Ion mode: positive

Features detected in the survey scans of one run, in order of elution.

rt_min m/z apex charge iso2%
3.99 655.132 1.9e4 2 -
3.99 545.728 1.9e4 - -
3.99 664.636 1.8e4 2 -
3.99 546.128 1.8e4 - -
3.99 535.320 1.6e4 - -
3.99 526.718 1.4e4 - -
3.99 882.178 1.3e4 3 -
3.99 518.920 1.3e4 - -
3.99 869.876 1.1e4 3 -
3.99 884.174 1.1e4 - -
3.99 673.914 9.0e4 2 -
3.99 537.942 8.6e4 - -
3.99 663.655 8.6e4 - -
3.99 541.748 7.6e4 - -
3.99 538.932 6.4e4 - -
3.99 538.144 5.9e4 - -
3.99 542.739 5.9e4 - -
3.99 537.740 5.8e4 - -
3.99 538.732 5.4e4 - -
3.99 539.131 4.1e4 - -
3.99 893.189 3.6e4 3 -
3.99 894.837 3.4e4 3 -
3.99 538.342 3.2e4 - -
3.99 668.418 3.2e4 - -
3.99 554.731 3.2e4 - -
3.99 669.155 2.9e4 - -
3.99 666.393 2.7e4 2 -
3.99 666.135 2.7e4 2 -
3.99 669.407 2.5e4 - -
3.99 664.156 2.4e4 - -
3.99 554.932 2.3e4 - -
3.99 664.884 2.1e4 - -
3.99 539.331 1.8e4 - -
3.99 524.319 1.5e4 - -
3.99 538.514 1.5e4 - -
3.99 884.547 1.2e4 3 -
3.99 896.859 1.2e4 3 -
3.99 139.988 1.2e4 - -
4.00 550.555 9.7e4 - -
4.00 667.915 9.5e4 - -
4.00 551.545 8.4e4 - -
4.00 543.331 8.2e4 - -
4.00 547.535 7.0e4 - -
4.00 667.665 6.7e4 2 -
4.00 543.130 6.6e4 - -
4.00 677.399 3.7e4 2 -
4.00 677.144 3.6e4 2 -
4.00 659.402 3.1e4 - -
4.00 675.895 3.0e4 - -
4.00 675.164 2.8e4 - -
4.00 675.645 2.6e4 2 -
4.00 676.877 2.5e4 - -
4.00 659.151 2.2e4 2 -
4.00 543.734 2.0e4 - -
4.00 535.521 2.0e4 - -
4.00 527.723 1.8e4 - -
4.00 912.536 1.4e4 - -
4.00 543.915 1.3e4 - -
4.00 527.925 1.2e4 - -
4.00 231.910 8.6e3 - -
4.00 546.745 1.0e5 - -
4.00 685.917 9.5e4 - -
4.00 678.670 7.9e4 2 -
4.00 546.947 7.8e4 - -
4.00 547.736 7.7e4 - -
4.00 547.938 5.8e4 1 -
4.00 688.143 4.5e4 2 -
4.00 670.409 4.4e4 - -
4.00 563.537 4.2e4 - -
4.00 688.401 4.2e4 2 -
4.00 909.515 3.9e4 3 -
4.00 539.932 3.8e4 - -
4.00 560.549 3.5e4 - -
4.00 547.147 3.5e4 - -
4.00 907.868 3.3e4 3 -
4.00 552.537 3.3e4 - -
4.00 686.900 3.2e4 - -
4.00 923.205 3.1e4 - -
4.00 670.661 3.1e4 - -
4.00 563.341 3.0e4 - -
4.00 536.531 3.0e4 - -
4.00 686.649 2.6e4 2 -
4.00 548.138 2.4e4 - -
4.00 536.729 2.4e4 - -
4.00 911.869 2.4e4 - -
4.00 553.320 1.9e4 - -
4.00 556.120 1.8e4 - -
4.00 552.719 1.3e4 - -
4.00 675.398 1.1e4 - -
4.01 560.347 1.0e5 - -
4.01 555.753 1.0e5 - -
4.01 555.349 9.2e4 - -
4.01 556.543 7.5e4 - -
4.01 689.678 7.3e4 2 -
4.01 556.342 7.1e4 - -
4.01 556.742 5.8e4 - -
4.01 572.344 4.7e4 - -
4.01 699.410 4.6e4 2 -
4.01 553.132 4.3e4 - -
4.01 922.875 4.3e4 - -
4.01 550.748 4.1e4 - -
4.01 699.660 4.0e4 - -
4.01 681.413 3.9e4 - -
4.01 690.431 3.8e4 - -
4.01 561.929 3.7e4 - -
4.01 924.189 3.5e4 3 -
4.01 545.335 3.4e4 - -
4.01 545.535 3.2e4 - -
4.01 552.921 3.0e4 - -
4.01 697.906 3.0e4 - -
4.01 686.168 2.9e4 - -
4.01 556.941 2.9e4 - -
4.01 697.658 2.6e4 - -
4.01 539.730 2.4e4 - -
4.01 564.928 2.4e4 - -
4.01 562.125 2.2e4 - -
4.02 935.565 1.1e5 3 -
4.02 565.347 1.0e5 - -
4.02 565.143 7.4e4 - -
4.02 565.547 7.1e4 - -
4.02 564.757 6.6e4 - -
4.02 581.147 5.4e4 - -
4.02 554.138 5.3e4 - -
4.02 580.950 4.4e4 - -
4.02 710.414 4.1e4 1 -
4.02 710.665 3.8e4 - -
4.02 557.743 3.6e4 - -
4.02 702.172 3.4e4 - -
4.02 702.427 3.4e4 - -
4.02 565.747 3.1e4 - -
4.02 937.216 2.7e4 3 -
4.02 938.862 2.6e4 3 -
4.03 711.689 7.8e4 2 -
4.03 700.683 7.7e4 2 -
4.03 562.945 7.0e4 - -
4.03 568.359 6.6e4 - -
4.03 951.239 6.4e4 - -
4.03 578.158 5.5e4 - -
4.03 557.547 5.3e4 - -
4.03 712.443 5.0e4 - -
4.03 701.436 4.9e4 - -
4.03 721.426 4.9e4 2 -
4.03 563.144 4.7e4 - -
4.03 719.187 4.3e4 - -
4.03 590.145 4.3e4 - -
4.03 721.674 4.1e4 - -
4.03 952.227 4.0e4 - -
4.03 570.529 3.7e4 - -
4.03 953.873 3.6e4 - -
4.03 708.912 3.6e4 - -
4.03 712.921 3.4e4 - -
4.03 713.433 3.1e4 - -
4.03 719.920 3.0e4 - -
4.03 708.661 3.0e4 - -
4.03 554.339 2.9e4 - -
4.03 692.674 2.8e4 - -
4.03 573.731 2.8e4 - -
4.03 570.932 2.7e4 - -
4.03 570.329 2.3e4 - -
4.03 943.579 2.3e4 - -
4.03 582.368 1.1e5 - -
4.03 718.936 9.5e4 - -
4.03 583.159 9.2e4 - -
4.03 964.916 9.0e4 3 -
4.03 577.165 8.7e4 - -
4.03 575.152 8.1e4 - -
4.03 586.961 6.7e4 - -
4.03 566.349 6.3e4 - -
4.03 588.141 4.6e4 - -
4.03 571.949 4.3e4 - -
4.03 730.184 4.2e4 1 -
4.03 732.682 4.0e4 - -
4.03 703.429 3.8e4 - -
4.03 713.182 3.6e4 - -
4.03 966.897 3.0e4 - -
4.03 719.669 2.9e4 2 -
4.03 579.137 2.6e4 - -
4.03 968.215 2.2e4 3 -
4.03 692.923 1.9e4 - -
4.04 582.755 1.1e5 1 -
4.04 722.699 9.6e4 2 -
4.04 571.752 8.0e4 - -
4.04 598.758 8.0e4 - -
4.04 575.354 7.4e4 - -
4.04 714.435 6.4e4 - -
4.04 607.764 5.5e4 - -
4.04 580.754 5.3e4 - -
4.04 588.543 4.8e4 - -
4.04 583.357 4.7e4 - -
4.04 732.431 4.7e4 2 -
4.04 724.183 4.0e4 - -
4.04 600.147 3.4e4 - -
4.04 575.556 3.4e4 - -
4.04 714.685 3.3e4 - -
4.04 730.927 3.1e4 - -
4.04 587.942 3.1e4 - -
4.04 571.550 3.0e4 - -
4.04 584.741 2.8e4 - -
4.04 723.924 2.7e4 - -
4.04 562.743 2.6e4 - -
4.04 703.176 2.5e4 2 -
4.04 588.741 2.3e4 - -
4.04 730.430 2.1e4 - -
4.04 592.339 2.1e4 - -
4.04 593.343 2.0e4 - -
4.04 591.559 1.1e5 - -
4.04 591.172 1.0e5 - -
4.04 604.572 8.2e4 - -
4.04 979.591 7.8e4 3 -
4.04 580.556 7.6e4 - -
4.04 607.563 7.5e4 - -
4.04 595.768 7.2e4 - -
4.04 733.703 7.2e4 2 -
4.04 607.367 6.6e4 - -
4.04 597.147 6.3e4 - -
4.04 592.162 4.7e4 - -
4.04 741.197 4.0e4 - -
4.04 743.434 3.7e4 2 -
4.04 743.688 3.7e4 - -
4.04 735.194 3.6e4 - -
4.04 608.952 3.6e4 - -
4.04 734.932 3.5e4 - -
4.04 584.362 3.3e4 - -
4.04 596.747 3.1e4 - -
4.04 496.138 2.3e4 - -
4.04 741.932 2.3e4 - -
4.04 584.939 1.9e4 - -
4.05 583.960 1.0e5 - -
4.05 589.561 7.6e4 - -
4.05 994.268 7.2e4 3 -
4.05 744.709 6.7e4 2 -
4.05 596.947 6.3e4 - -
4.05 616.566 5.6e4 - -
4.05 745.462 5.5e4 - -
4.05 600.969 4.8e4 - -
4.05 597.347 4.7e4 - -
4.05 754.695 3.8e4 - -
4.05 503.475 3.6e4 - -
4.05 754.446 3.6e4 2 -
4.05 605.748 3.5e4 - -
4.05 746.200 3.5e4 - -
4.05 580.356 3.4e4 - -
4.05 498.805 3.3e4 - -
4.05 746.454 3.2e4 - -
4.05 593.747 2.8e4 - -
4.05 597.547 2.8e4 - -
4.05 506.972 2.7e4 3 -
4.05 491.300 2.4e4 3 -
4.05 987.608 1.9e4 - -
4.05 589.362 9.8e4 - -
4.05 613.378 8.9e4 - -
4.05 592.964 8.9e4 - -
4.05 625.174 8.0e4 - -
4.05 605.963 6.3e4 - -
4.05 506.143 5.8e4 3 -
4.05 507.146 4.6e4 - -
4.05 609.774 4.4e4 - -
4.05 606.151 4.2e4 - -
4.05 736.447 3.9e4 - -
4.05 593.164 3.6e4 - -
4.05 605.552 3.5e4 - -
4.05 496.974 3.0e4 - -
4.05 498.640 2.9e4 3 -
4.05 606.352 2.9e4 - -
4.05 754.195 2.4e4 - -
4.05 602.348 2.3e4 - -
4.06 609.172 1.0e5 1 -
4.06 755.967 9.2e4 - -
4.06 601.771 8.9e4 - -
4.06 598.167 8.6e4 - -
4.06 762.708 8.5e4 - -
4.06 598.367 8.4e4 - -
4.06 622.183 7.7e4 - -
4.06 513.654 7.6e4 - -
4.06 624.977 5.6e4 - -
4.06 616.173 5.6e4 - -
4.06 503.309 5.4e4 3 -
4.06 755.714 5.3e4 2 -
4.06 617.758 4.8e4 - -
4.06 601.969 4.2e4 - -
4.06 756.471 4.1e4 - -
4.06 614.355 3.4e4 - -
4.06 514.314 3.4e4 - -
4.06 765.452 3.1e4 - -
4.06 765.202 2.9e4 2 -
4.06 617.976 1.1e5 1 -
4.06 618.378 1.1e5 - -
4.06 610.375 1.1e5 - -
4.06 610.576 1.1e5 - -
4.06 772.972 1.0e5 2 -
4.06 601.569 1.0e5 - -
4.06 606.971 9.0e4 - -
4.06 607.172 7.7e4 - -
4.06 518.154 7.0e4 1 -
4.06 521.823 6.9e4 - -
4.06 521.654 6.4e4 3 -
4.06 513.483 6.2e4 3 -
4.06 633.781 5.2e4 - -
4.06 511.648 5.1e4 - -
4.06 510.644 5.0e4 - -
4.06 766.724 4.9e4 2 -
4.06 610.775 4.7e4 - -
4.06 623.763 4.3e4 - -
4.06 758.460 4.1e4 - -
4.06 520.332 4.0e4 - -
4.06 517.327 3.8e4 - -
4.06 517.158 3.3e4 - -
4.06 776.461 3.1e4 - -
4.06 768.457 3.0e4 - -
4.06 623.164 2.9e4 - -
4.06 615.156 2.9e4 - -
4.06 511.812 2.6e4 - -
4.07 626.782 1.0e5 1 -
4.07 766.976 1.0e5 2 -
4.07 615.776 9.4e4 - -
4.07 520.822 8.7e4 3 -
4.07 527.508 8.7e4 - -
4.07 630.989 8.2e4 - -
4.07 524.668 7.4e4 - -
4.07 777.981 6.9e4 - -
4.07 520.167 6.6e4 - -
4.07 784.721 6.4e4 - -
4.07 778.232 6.4e4 - -
4.07 642.785 6.0e4 - -
4.07 627.384 6.0e4 - -
4.07 527.337 5.5e4 3 -
4.07 524.832 5.5e4 - -
4.07 522.650 5.3e4 - -
4.07 632.568 4.8e4 - -
4.07 516.317 4.5e4 - -
4.07 505.976 4.4e4 3 -
4.07 777.725 4.0e4 - -
4.07 522.481 3.5e4 3 -
4.07 513.313 3.5e4 - -
4.07 527.836 3.4e4 - -
4.07 529.159 1.0e5 - -
4.07 619.381 1.0e5 - -
4.07 627.986 9.8e4 - -
4.07 532.006 8.7e4 - -
4.07 525.490 8.6e4 - -
4.07 639.794 8.2e4 - -
4.07 624.779 7.9e4 - -
4.07 615.976 7.6e4 - -
4.07 520.653 7.1e4 3 -
4.07 525.324 7.1e4 3 -
4.07 619.582 6.3e4 - -
4.07 636.192 6.2e4 - -
4.07 517.985 6.0e4 3 -
4.07 623.365 5.6e4 - -
4.07 642.587 5.5e4 - -
4.07 651.592 5.4e4 - -
4.07 632.167 5.2e4 1 -
4.07 623.564 5.0e4 - -
4.07 529.491 4.6e4 3 -
4.07 518.987 4.4e4 - -
4.07 526.156 4.0e4 - -
4.08 536.495 1.0e5 - -
4.08 542.015 1.0e5 3 -
4.08 628.186 1.0e5 - -
4.08 534.674 8.8e4 3 -
4.08 624.582 8.5e4 - -
4.08 532.829 8.4e4 3 -
4.08 536.001 8.3e4 3 -
4.08 532.172 7.6e4 - -
4.08 648.599 7.1e4 - -
4.08 532.997 7.0e4 - -
4.08 788.984 7.0e4 2 -
4.08 537.156 6.3e4 2 -
4.08 526.324 6.1e4 - -
4.08 640.974 5.6e4 - -
4.08 527.990 5.5e4 - -
4.08 628.386 5.0e4 - -
4.08 789.239 4.7e4 - -
4.08 795.975 4.6e4 - -
4.08 641.373 4.5e4 - -
4.08 525.150 4.4e4 - -
4.08 533.827 3.9e4 - -
4.08 531.837 3.8e4 - -
4.08 636.371 3.7e4 - -
4.08 523.656 3.6e4 - -
4.08 624.382 3.3e4 - -
4.08 636.991 1.0e5 - -
4.08 539.340 1.0e5 3 -
4.08 657.406 9.9e4 1 -
4.08 633.387 9.8e4 - -
4.08 539.514 9.7e4 - -
4.08 644.393 9.7e4 - -
4.08 644.795 9.3e4 - -
4.08 543.340 8.7e4 - -
4.08 539.997 8.2e4 3 -
4.08 633.585 8.0e4 - -
4.08 642.392 7.4e4 - -
4.08 805.993 7.2e4 - -
4.08 533.662 7.2e4 - -
4.08 636.593 6.6e4 - -
4.08 806.736 5.6e4 - -
4.08 649.980 5.6e4 - -
4.08 560.840 4.7e4 - -
4.08 799.993 4.6e4 - -
4.08 644.205 4.5e4 - -
